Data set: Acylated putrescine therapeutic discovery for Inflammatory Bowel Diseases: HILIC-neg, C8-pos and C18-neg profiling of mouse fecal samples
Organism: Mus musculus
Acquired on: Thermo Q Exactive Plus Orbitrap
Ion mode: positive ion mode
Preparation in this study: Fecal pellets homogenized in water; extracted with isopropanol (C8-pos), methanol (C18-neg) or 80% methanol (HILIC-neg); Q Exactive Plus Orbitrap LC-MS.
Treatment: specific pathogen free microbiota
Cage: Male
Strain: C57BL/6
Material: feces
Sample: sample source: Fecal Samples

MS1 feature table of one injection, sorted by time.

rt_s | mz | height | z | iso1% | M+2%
348 | 300.289 | 6.0e5 | - | - | -
348 | 420.313 | 5.6e5 | - | - | -
348 | 711.573 | 9.6e5 | 1 | 41 | -
348 | 381.264 | 4.5e5 | - | - | -
348 | 567.416 | 4.1e5 | - | - | -
348 | 782.665 | 9.3e5 | - | - | -
348 | 779.617 | 8.1e5 | 1 | 47 | -
348 | 685.535 | 7.9e5 | 1 | 47 | -
348 | 594.379 | 6.6e5 | 1 | 37 | -
348 | 666.000 | 4.3e5 | - | - | -
348 | 764.604 | 4.0e5 | - | - | -
348 | 510.392 | 3.9e5 | - | - | -
348 | 429.336 | 3.9e5 | - | - | -
348 | 606.097 | 3.6e5 | - | - | -
348 | 382.274 | 3.5e5 | - | - | -
349 | 765.601 | 1.7e6 | 1 | 40 | -
349 | 961.773 | 7.2e5 | 1 | 60 | -
349 | 983.755 | 5.2e5 | - | - | -
349 | 576.411 | 4.9e5 | - | - | -
349 | 597.413 | 4.7e5 | - | - | -
349 | 289.293 | 4.0e5 | - | - | -
349 | 805.644 | 3.6e5 | - | - | -
349 | 763.565 | 1.1e6 | - | - | -
349 | 449.284 | 1.0e6 | 1 | 37 | -
349 | 441.372 | 3.7e5 | - | - | -
349 | 612.446 | 6.8e5 | - | - | -
349 | 591.423 | 6.1e5 | - | - | -
349 | 385.311 | 1.2e6 | - | - | -
349 | 358.331 | 8.6e5 | - | - | -
349 | 756.651 | 7.0e5 | - | - | -
349 | 785.668 | 5.1e5 | - | - | -
350 | 381.317 | 1.3e6 | - | - | -
350 | 561.737 | 6.3e5 | 3 | 118 | -
350 | 461.418 | 5.0e5 | - | - | -
350 | 404.344 | 4.9e5 | - | - | -
350 | 642.602 | 4.1e5 | - | - | -
350 | 447.346 | 1.2e6 | - | - | -
350 | 597.079 | 5.8e5 | - | - | -
350 | 707.598 | 1.2e6 | - | - | -
350 | 360.348 | 7.7e5 | - | - | -
